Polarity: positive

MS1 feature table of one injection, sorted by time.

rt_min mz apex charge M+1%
16.28 568.583 1.1e2 - -
16.28 517.439 9.7e1 - -
16.28 648.633 9.7e1 1 51
16.28 626.562 9.4e1 - -
16.28 600.469 7.7e1 - -
16.28 670.589 7.7e1 - -
16.28 511.493 7.1e1 - -
16.28 638.661 6.8e1 - -
16.28 471.368 4.9e1 - -
16.28 405.319 3.4e1 - -
16.28 341.279 3.1e1 - -
16.28 170.100 3.0e1 - -
16.29 596.604 8.7e1 - -
16.29 495.467 8.3e1 - -
16.29 553.549 7.8e1 - -
16.29 611.179 6.8e1 1 57
16.29 409.358 6.2e1 - -
16.29 393.317 6.1e1 - -
16.29 714.591 5.4e1 - -
16.29 744.577 4.9e1 1 68
16.29 595.610 4.7e1 - -
16.29 338.345 4.5e1 - -
16.29 458.373 4.2e1 - -
16.29 595.165 3.9e1 - -
16.29 445.127 8.5e1 - -
16.29 703.569 7.0e1 - -
16.29 429.321 6.4e1 - -
16.29 217.109 6.1e1 - -
16.29 223.066 5.9e1 - -
16.29 373.105 4.7e1 - -
16.29 656.228 4.2e1 - -
16.29 413.386 4.0e1 - -
16.29 658.648 4.0e1 - -
16.29 395.333 3.6e1 - -
16.29 760.598 3.4e1 - -
16.30 546.494 1.1e2 - -
16.30 551.532 1.1e2 - -
16.30 579.566 1.1e2 - -
16.30 612.529 9.1e1 - -
16.30 616.581 8.7e1 - -
16.30 650.651 8.4e1 - -
16.30 489.410 8.3e1 - -
16.30 567.569 8.2e1 - -
16.30 481.448 8.1e1 - -
16.30 425.377 8.1e1 - -
16.30 532.487 8.0e1 - -
16.30 660.633 7.4e1 - -
16.30 659.523 7.2e1 - -
16.30 397.339 6.3e1 - -
16.30 427.389 6.0e1 - -
16.31 509.473 9.8e1 - -
16.31 505.446 9.2e1 - -
16.31 636.641 9.1e1 - -
16.31 490.427 8.7e1 - -
16.31 492.443 8.7e1 - -
16.31 448.382 7.9e1 - -
16.31 439.388 7.8e1 - -
16.31 613.511 7.7e1 - -
16.31 544.479 7.7e1 - -
16.31 610.628 7.4e1 - -
16.31 539.538 7.1e1 - -
16.31 703.552 6.9e1 - -
16.31 486.392 5.8e1 - -
16.31 434.378 5.8e1 - -
16.31 625.548 5.6e1 - -
16.31 707.509 5.0e1 - -
16.31 378.317 4.5e1 - -
16.31 470.463 4.3e1 - -
16.31 579.444 4.2e1 - -
16.31 215.129 4.1e1 - -
16.31 679.469 3.4e1 - -
16.32 411.364 8.6e1 - -
16.32 597.514 8.5e1 - -
16.32 719.444 6.3e1 - -
16.32 368.312 6.2e1 - -
16.32 363.287 5.6e1 - -
16.32 790.598 4.5e1 - -
16.33 508.476 1.1e2 - -
16.33 543.447 1.0e2 - -
16.33 618.601 1.0e2 - -
16.33 616.472 9.9e1 - -
16.33 443.342 9.7e1 - -
16.33 630.598 7.9e1 - -
16.33 394.348 7.0e1 - -
16.33 371.288 5.9e1 - -
16.33 514.423 5.9e1 - -
16.33 751.536 5.2e1 - -
16.33 395.342 3.9e1 - -
16.33 229.143 3.2e1 - -
16.34 391.296 9.2e1 - -
16.34 676.660 6.8e1 - -
16.34 462.402 6.4e1 - -
16.34 714.579 5.8e1 - -
16.34 630.475 4.7e1 - -
16.34 716.572 4.7e1 - -
16.34 420.352 4.6e1 - -
16.34 760.571 4.6e1 - -
16.34 186.983 3.5e1 - -
16.35 425.371 8.1e1 - -
16.35 589.545 7.5e1 - -
16.35 511.396 5.3e1 - -
16.35 500.413 5.2e1 - -
16.35 384.355 4.4e1 - -
16.35 195.124 4.2e1 - -
16.35 663.663 3.4e1 - -
16.35 494.460 1.0e2 - -
16.35 481.440 8.8e1 - -
16.35 461.377 8.5e1 - -
16.35 408.362 7.2e1 - -
16.35 701.593 7.0e1 - -
16.35 698.606 6.8e1 - -
16.35 415.298 5.7e1 - -
16.35 713.609 5.3e1 - -
16.35 621.425 4.8e1 - -
16.35 398.375 4.5e1 - -
16.35 611.193 4.2e1 - -
16.35 577.381 3.6e1 - -
16.35 729.606 3.6e1 - -
16.36 969.687 6.7e1 - -
16.36 568.468 6.5e1 - -
16.36 790.615 5.7e1 - -
16.36 679.449 4.9e1 - -
16.37 527.431 1.1e2 - -
16.37 507.466 9.1e1 - -
16.37 613.531 8.8e1 - -
16.37 504.444 8.0e1 - -
16.37 518.455 7.1e1 - -
16.37 539.531 6.3e1 - -
16.37 964.720 5.9e1 1 66
16.37 712.624 5.9e1 - -
16.37 638.666 5.3e1 - -
16.37 554.447 5.2e1 - -
16.37 215.127 3.8e1 - -
16.37 922.717 3.6e1 - -
16.37 678.260 3.6e1 - -
16.38 628.542 1.1e2 - -
16.38 508.478 1.1e2 - -
16.38 523.490 1.0e2 - -
16.38 648.644 1.0e2 - -
16.38 436.383 9.4e1 - -
16.38 631.573 8.2e1 - -
16.38 591.573 7.0e1 - -
16.38 498.507 6.9e1 - -
16.38 555.467 6.6e1 - -
16.38 429.316 6.3e1 - -
16.38 664.672 6.3e1 - -
16.38 668.613 6.2e1 - -
16.38 644.623 5.7e1 - -
16.38 688.675 4.8e1 - -
16.38 467.356 4.2e1 - -
16.38 395.350 3.5e1 - -
16.39 920.703 1.2e2 - -
16.39 925.650 1.1e2 1 62
16.39 584.488 8.7e1 - -
16.39 502.424 7.6e1 - -
16.39 558.499 7.5e1 - -
16.39 643.533 7.1e1 - -
16.39 415.309 6.9e1 - -
16.39 419.343 5.6e1 - -
16.39 678.685 5.4e1 - -
16.39 392.321 4.3e1 - -
16.40 574.526 9.3e1 - -
16.40 925.664 9.2e1 - -
16.40 146.983 7.9e1 - -
16.40 434.375 7.1e1 - -
16.40 471.362 5.9e1 - -
16.40 674.507 5.1e1 - -
16.40 349.294 4.8e1 - -
16.40 658.649 4.0e1 - -
16.40 143.963 3.8e1 - -
16.40 461.283 3.7e1 - -
16.40 618.592 1.2e2 - -
16.40 622.628 1.1e2 - -
16.40 591.557 9.5e1 - -
16.40 646.611 9.0e1 - -
16.40 517.442 8.8e1 - -
16.40 518.464 7.8e1 - -
16.40 670.566 7.8e1 - -
16.40 371.280 7.2e1 - -
16.40 897.598 6.3e1 - -
16.40 674.651 5.9e1 - -
16.40 458.367 5.7e1 - -
16.40 420.364 5.4e1 - -
16.40 663.465 4.7e1 - -
16.40 724.663 4.2e1 - -
16.40 338.341 3.9e1 - -
16.41 603.542 1.0e2 - -
16.41 479.426 9.6e1 - -
16.41 492.449 9.6e1 - -
16.41 549.514 9.4e1 - -
16.41 443.334 9.2e1 - -
16.41 616.578 9.1e1 - -
16.41 478.426 8.6e1 - -
16.41 621.593 8.5e1 - -
16.41 659.527 7.8e1 - -
16.41 421.349 7.6e1 - -
16.41 657.557 7.5e1 - -
16.41 935.706 4.3e1 - -
16.42 489.384 1.2e2 - -
16.42 423.360 1.1e2 - -
16.42 506.458 1.1e2 - -
16.42 477.407 1.0e2 - -
16.42 634.619 9.9e1 - -
16.42 422.371 9.5e1 - -
16.42 503.431 8.9e1 - -
16.42 461.383 8.8e1 - -
16.42 612.527 8.1e1 - -
16.42 488.401 7.5e1 - -
16.42 595.590 7.4e1 - -
16.42 481.451 7.1e1 - -
16.42 462.396 6.8e1 - -
16.42 660.645 6.7e1 - -
16.42 402.294 5.2e1 - -
16.42 897.611 5.0e1 - -
16.42 498.512 4.6e1 - -
16.42 891.696 4.3e1 - -
16.42 684.216 3.3e1 - -
16.43 685.548 1.1e2 - -
16.43 565.536 9.6e1 - -
16.43 435.368 8.3e1 - -
16.43 662.648 7.5e1 - -
16.43 526.536 7.0e1 - -
16.43 448.391 6.6e1 - -
16.43 514.430 5.7e1 - -
16.43 385.295 5.2e1 - -
16.43 407.338 5.1e1 - -
16.43 465.341 4.9e1 - -
16.43 444.349 4.5e1 - -
16.44 509.475 9.1e1 - -
16.44 525.516 7.4e1 - -
16.44 676.677 6.2e1 - -
16.44 651.670 3.2e1 - -
16.45 453.410 8.6e1 - -
16.45 475.401 8.3e1 - -
16.45 515.424 7.5e1 - -
16.45 595.599 7.4e1 - -
16.45 393.324 6.1e1 - -
16.46 602.564 9.4e1 - -
16.46 846.664 7.8e1 - -
16.46 714.608 7.6e1 - -
16.46 853.583 7.1e1 - -
16.46 627.540 7.0e1 - -
16.46 652.575 5.0e1 - -
16.46 322.298 4.9e1 - -
16.46 688.531 4.3e1 - -
16.46 680.687 4.1e1 - -
16.46 574.531 9.6e1 - -
16.46 518.457 7.8e1 - -
16.46 569.473 7.4e1 - -
16.46 399.306 7.4e1 - -
16.46 476.416 6.7e1 - -
16.46 446.347 6.6e1 - -
16.46 707.505 4.3e1 - -
16.47 510.500 1.1e2 - -
16.47 408.364 7.9e1 - -
16.47 581.482 5.3e1 - -
16.47 291.251 5.0e1 - -
16.47 378.323 3.8e1 - -
16.48 588.543 1.1e2 - -
16.48 480.441 9.3e1 - -
16.48 473.370 8.5e1 - -
16.48 605.578 8.4e1 - -
16.48 597.513 8.4e1 - -
16.48 607.590 8.1e1 - -
16.48 611.546 8.1e1 - -
16.48 802.629 7.6e1 - -
16.48 616.587 6.8e1 - -
16.48 687.567 6.0e1 - -
16.48 313.238 5.6e1 - -
16.48 689.541 5.1e1 - -
16.48 353.297 4.1e1 - -
16.48 403.306 3.8e1 - -
16.49 523.487 9.9e1 - -
16.49 461.388 8.7e1 - -
16.49 481.439 8.3e1 - -
16.49 505.437 8.3e1 - -
16.49 515.430 8.2e1 - -
16.49 644.513 7.5e1 - -
16.49 630.481 7.0e1 - -
16.49 809.545 6.9e1 - -
16.49 492.455 6.7e1 - -
16.49 368.312 6.3e1 - -
16.49 730.467 6.0e1 - -
16.49 413.286 5.8e1 - -
16.49 795.581 5.6e1 - -
16.49 382.343 5.0e1 - -
16.49 486.391 4.9e1 - -
16.49 555.572 4.1e1 - -
16.50 620.607 1.2e2 - -
16.50 549.498 1.1e2 - -
16.50 519.463 9.7e1 - -
16.50 507.464 9.1e1 - -
16.50 596.606 8.7e1 - -
16.50 758.600 8.3e1 - -
16.50 671.576 7.9e1 - -
16.50 765.523 7.5e1 - -
16.50 544.469 6.8e1 - -
16.50 426.398 6.1e1 - -
16.50 664.673 6.0e1 - -
16.50 389.293 4.3e1 - -
16.50 472.380 4.3e1 - -
16.50 791.603 4.3e1 - -
16.50 706.720 3.6e1 - -
16.50 338.343 3.5e1 - -
16.51 577.537 1.2e2 - -
16.51 557.460 1.1e2 - -
16.51 622.613 1.1e2 - -
16.51 380.328 1.0e2 - -
16.51 477.415 8.8e1 - -
16.51 439.394 8.2e1 - -
16.51 697.580 6.4e1 - -
16.51 497.478 5.5e1 - -
16.51 760.596 5.0e1 - -
16.51 444.345 4.1e1 - -
16.51 698.603 7.8e1 - -
16.51 717.578 7.0e1 - -
16.51 688.655 5.8e1 - -
16.51 427.393 5.2e1 - -
16.51 706.706 3.6e1 - -
16.52 524.516 1.1e2 - -
16.52 589.518 1.1e2 - -
16.52 489.413 8.8e1 - -
16.52 559.495 7.4e1 - -
16.52 707.519 6.3e1 - -
16.52 712.626 5.8e1 - -
16.52 582.495 4.9e1 - -
16.53 531.439 1.2e2 - -
16.53 746.577 1.1e2 - -
16.53 714.589 1.0e2 - -
16.53 532.472 9.5e1 - -
16.53 513.418 9.0e1 - -
16.53 496.481 8.9e1 - -
16.53 451.395 8.6e1 - -
16.53 540.446 7.3e1 - -
16.53 412.388 6.5e1 - -
16.53 511.502 6.0e1 - -
16.53 433.351 6.0e1 - -
16.53 407.343 4.9e1 - -
16.53 195.124 4.2e1 - -
16.54 746.587 1.1e2 - -
16.54 518.461 8.3e1 - -
16.54 715.593 7.6e1 - -
16.54 547.498 7.0e1 - -
16.54 377.306 7.0e1 - -
16.54 650.661 6.8e1 - -
16.54 725.591 4.1e1 - -
16.55 568.574 9.1e1 - -
16.55 467.426 7.5e1 - -
16.55 555.450 7.2e1 - -
16.55 367.315 6.5e1 - -
16.55 697.588 5.4e1 - -
16.55 392.312 5.1e1 - -
16.55 695.580 4.8e1 - -
16.56 607.592 8.3e1 - -
16.56 394.346 8.1e1 - -
16.56 505.452 8.0e1 - -
16.56 453.401 7.7e1 - -
16.56 721.507 7.2e1 - -
16.56 688.521 6.7e1 - -
16.56 581.492 5.8e1 - -
16.56 409.362 5.7e1 - -
16.56 680.659 5.3e1 - -
16.56 469.296 4.8e1 - -
16.57 591.548 1.2e2 - -
16.57 616.581 9.4e1 - -
16.57 466.425 9.0e1 - -
16.57 622.631 8.6e1 - -
16.57 671.559 8.3e1 - -
16.57 558.495 7.7e1 - -
16.57 448.396 6.3e1 - -
16.57 833.644 4.2e1 - -
16.57 322.299 3.9e1 - -
16.57 149.027 3.4e1 - -
16.57 379.306 1.2e2 - -
16.57 541.446 7.8e1 - -
16.57 716.572 7.7e1 - -
16.57 474.396 7.3e1 - -
16.57 539.532 7.1e1 - -
16.57 411.368 6.9e1 - -
16.57 655.553 6.6e1 - -
16.57 676.671 5.4e1 - -
16.57 674.510 5.2e1 - -
16.57 444.356 4.5e1 - -
16.57 353.293 3.9e1 - -
16.57 663.659 3.6e1 - -
16.58 475.395 9.1e1 - -
16.58 630.587 8.2e1 - -
16.58 674.644 7.6e1 - -
16.58 747.575 6.7e1 - -
16.58 689.544 6.3e1 - -
16.58 385.290 5.8e1 - -
16.58 460.379 5.3e1 - -
16.58 359.238 4.1e1 - -
16.58 395.340 3.9e1 - -
16.59 587.497 1.1e2 - -
16.59 735.469 1.0e2 - -
16.59 546.497 9.9e1 - -
16.59 685.565 7.8e1 - -
16.59 533.382 6.5e1 - -
16.59 677.491 5.9e1 - -
